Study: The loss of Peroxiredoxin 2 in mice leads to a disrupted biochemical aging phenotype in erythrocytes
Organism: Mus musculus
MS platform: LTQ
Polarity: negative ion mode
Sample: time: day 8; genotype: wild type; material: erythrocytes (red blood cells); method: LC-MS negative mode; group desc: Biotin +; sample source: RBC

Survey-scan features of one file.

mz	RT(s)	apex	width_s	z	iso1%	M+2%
295.0	4	1.1e3	2	-	-	-
372.6	7	1.2e3	6	-	-	-
222.3	7	2.0e3	9	-	-	-
246.6	9	1.3e3	7	-	-	-
252.5	10	1.1e3	6	-	-	-
244.5	10	1.5e3	2	-	-	-
372.8	12	1.3e3	4	-	-	-
266.6	13	1.0e3	5	-	-	-
244.9	14	1.6e3	8	-	-	-
316.8	15	1.7e3	6	-	-	-
299.1	15	1.1e3	4	-	-	-
286.7	17	9.5e2	6	-	-	-
252.2	17	1.1e3	4	-	-	-
246.8	18	1.2e3	9	-	-	-
372.6	19	1.3e3	7	-	-	-
222.8	20	4.0e3	27	-	-	-
120.4	22	4.8e3	10	-	-	-
278.3	23	1.5e3	9	-	-	-
222.2	23	2.0e3	4	-	-	-
280.3	23	1.0e3	8	-	-	-
206.1	24	1.2e3	6	-	-	-
295.0	24	1.2e3	9	-	-	-
301.0	24	1.2e3	10	-	-	-
316.3	25	1.3e3	4	-	-	-
329.4	26	9.9e2	9	-	-	-
272.7	26	1.1e3	6	-	-	-
120.4	29	3.4e3	4	-	-	-
245.9	32	1.6e3	2	-	-	-
286.9	32	1.9e3	6	-	-	-
342.9	32	1.5e3	3	-	-	-
552.9	32	1.2e3	2	-	-	-
364.9	33	8.0e3	3	1	14	-
805.2	33	1.8e3	1	-	-	-
246.4	33	1.8e3	2	-	-	-
604.8	33	2.7e3	2	1	15	-
369.0	33	2.6e3	3	-	-	-
309.0	33	2.4e3	3	-	-	-
796.7	33	1.6e3	2	-	-	-
432.8	34	5.9e3	2	-	-	-
154.1	34	2.5e3	5	-	-	-
352.9	34	1.1e4	2	-	-	-
334.9	34	4.1e3	2	-	-	-
520.3	34	1.7e3	3	-	-	-
422.1	34	1.4e3	3	-	-	-
191.0	35	1.1e4	3	-	-	-
522.0	35	6.7e3	2	-	-	-
538.3	35	3.6e3	1	-	-	-
556.5	35	3.0e3	2	-	-	-
377.0	35	2.1e3	2	-	-	-
636.6	35	1.4e3	4	-	-	-
272.1	35	1.1e3	5	-	-	-
315.5	35	9.7e2	3	-	-	-
338.1	36	9.6e3	3	-	-	-
445.0	36	3.4e3	2	-	-	-
579.0	36	1.6e3	3	-	-	-
532.8	36	1.3e3	1	-	-	-
482.9	36	1.2e3	2	-	-	-
337.0	36	1.1e3	4	-	-	-
616.5	36	7.4e3	3	-	-	-
558.4	36	5.2e3	3	-	-	-
714.4	36	4.0e3	3	1	16	-
526.6	36	3.6e3	3	-	-	-
748.4	36	3.6e3	3	-	-	-
446.9	36	3.2e3	2	-	-	-
284.3	36	2.6e3	6	-	-	-
632.7	36	2.0e3	2	-	-	-
210.1	36	1.9e3	6	-	-	-
216.4	36	1.9e3	4	-	-	-
474.5	36	1.8e3	2	-	-	-
443.1	36	1.6e3	3	-	-	-
473.1	36	1.5e3	4	-	-	-
204.1	36	1.5e3	4	-	-	-
236.4	36	1.4e3	1	-	-	-
642.7	36	1.4e3	2	-	-	-
470.6	36	1.3e3	2	-	-	-
640.7	36	1.1e3	2	-	-	-
582.9	36	9.6e2	2	-	-	-
304.8	36	1.1e4	2	-	-	-
382.8	36	1.0e4	2	-	-	-
424.7	36	9.3e3	2	-	-	-
114.5	36	9.2e3	3	-	-	-
285.0	36	9.1e3	3	-	-	-
684.5	36	8.3e3	2	-	-	-
552.0	36	8.2e3	2	-	-	-
478.6	36	6.9e3	2	-	-	-
522.4	36	6.8e3	3	-	-	-
134.1	36	6.8e3	4	-	-	-
386.9	36	6.8e3	3	-	-	-
616.7	36	6.2e3	2	-	-	-
464.7	36	6.0e3	2	-	-	-
519.0	36	5.5e3	3	-	-	-
560.5	36	5.2e3	3	-	-	-
392.7	36	4.6e3	3	-	-	-
484.7	36	3.9e3	3	-	-	-
372.9	36	2.7e3	3	-	-	-
544.7	36	2.1e3	2	-	-	-
464.0	36	1.9e3	4	-	-	-
718.5	36	1.3e3	3	-	-	-
717.4	36	1.2e3	2	-	-	-
823.4	36	1.1e3	2	-	-	-
778.8	36	9.5e2	2	-	-	-
364.8	37	1.2e4	3	-	-	-
269.1	37	1.2e4	3	1	15	-
366.8	37	1.1e4	3	-	-	-
487.9	37	8.9e3	4	-	-	-
187.1	37	8.2e3	4	-	-	-
683.6	37	3.3e3	1	-	-	-
452.7	37	2.8e3	3	-	-	-
812.4	37	2.8e3	2	-	-	-
528.7	37	2.6e3	3	-	-	-
431.0	37	2.1e3	3	-	-	-
846.1	37	2.1e3	3	-	-	-
249.0	37	1.5e3	3	-	-	-
600.5	37	1.5e3	3	-	-	-
810.3	37	1.4e3	5	-	-	-
756.1	37	1.3e3	3	-	-	-
698.5	37	1.0e3	4	-	-	-
438.2	37	9.6e2	4	-	-	-
289.1	37	1.0e4	4	-	-	-
333.9	37	3.6e3	3	-	-	-
799.2	37	3.3e3	3	-	-	-
534.8	37	2.6e3	3	-	-	-
604.7	37	2.3e3	2	-	-	-
631.6	37	2.2e3	2	-	-	-
582.4	37	2.0e3	3	-	-	-
550.6	37	1.8e3	3	-	-	-
658.0	37	1.8e3	3	-	-	-
724.6	37	1.1e3	2	-	-	-
244.0	38	1.3e4	3	-	-	-
164.2	38	8.5e3	2	-	-	-
176.1	38	5.1e3	4	-	-	-
548.8	38	2.2e3	4	-	-	-
402.0	38	2.2e3	3	-	-	-
637.8	38	1.7e3	3	-	-	-
651.8	38	1.4e3	5	-	-	-
573.8	38	1.1e3	3	-	-	-
160.1	38	8.5e3	3	-	-	-
131.2	38	7.8e3	10	-	-	-
614.2	38	6.7e3	2	-	-	-
806.6	38	6.7e3	2	1	63	-
662.8	38	4.7e3	3	-	-	-
345.0	38	3.4e3	3	-	-	-
232.1	38	2.8e3	6	-	-	-
192.2	38	2.3e3	6	-	-	-
870.7	38	1.4e3	1	-	-	-
322.1	38	1.4e3	3	-	-	-
531.7	38	1.3e3	2	-	-	-
732.9	38	1.2e3	4	-	-	-
273.8	38	9.9e2	4	-	-	-
340.0	39	6.2e3	3	-	-	-
306.2	39	6.2e3	3	-	-	-
486.9	39	3.6e3	2	-	-	-
371.9	39	2.2e3	2	-	-	-
355.5	39	1.3e4	2	-	-	-
463.4	39	1.2e4	6	-	-	-
519.5	39	1.1e4	3	-	-	-
513.5	39	1.1e4	2	-	-	-
330.3	39	1.1e4	2	-	-	-
148.0	39	9.4e3	2	-	-	-
341.8	39	7.2e3	3	-	-	-
168.1	39	7.1e3	2	-	-	-
511.4	39	7.0e3	2	-	-	-
181.2	39	5.5e3	3	-	-	-
315.0	39	4.9e3	2	-	-	-
225.1	39	3.9e3	3	-	-	-
349.2	39	3.0e3	1	-	-	-
258.0	39	2.8e3	2	-	-	-
403.1	39	2.7e3	2	-	-	-
234.0	39	2.5e3	2	-	-	-
218.0	39	2.3e3	2	-	-	-
238.1	39	2.1e3	3	-	-	-
285.9	39	1.6e3	5	-	-	-
735.5	39	1.2e3	3	-	-	-
288.0	39	1.0e3	7	-	-	-
409.2	39	7.9e3	3	-	-	-
384.9	39	3.8e3	2	-	-	-
239.0	39	3.7e3	2	-	-	-
290.2	39	3.1e3	2	-	-	-
675.1	39	2.6e3	2	-	-	-
191.0	40	8.2e3	2	-	-	-
414.8	40	1.3e4	3	-	-	-
111.1	40	1.2e4	3	-	-	-
209.0	40	8.1e3	3	-	-	-
615.6	41	1.3e4	4	-	-	-
320.6	41	1.2e4	3	-	-	-
522.5	41	1.0e4	2	-	-	-
314.7	41	8.8e3	1	-	-	-
421.6	41	8.5e3	2	-	-	-
278.8	41	7.8e3	2	-	-	-
739.9	41	1.3e4	4	-	-	-
147.1	41	1.3e4	6	-	-	-
441.5	41	1.3e4	2	-	-	-
688.4	41	1.3e4	2	-	-	-
362.8	41	1.2e4	2	-	-	-
406.6	41	1.2e4	3	-	-	-
524.9	41	1.1e4	2	-	-	-
602.9	41	1.1e4	3	-	-	-
370.6	41	1.0e4	2	-	-	-
282.0	41	8.6e3	2	-	-	-
326.0	41	8.4e3	2	-	-	-
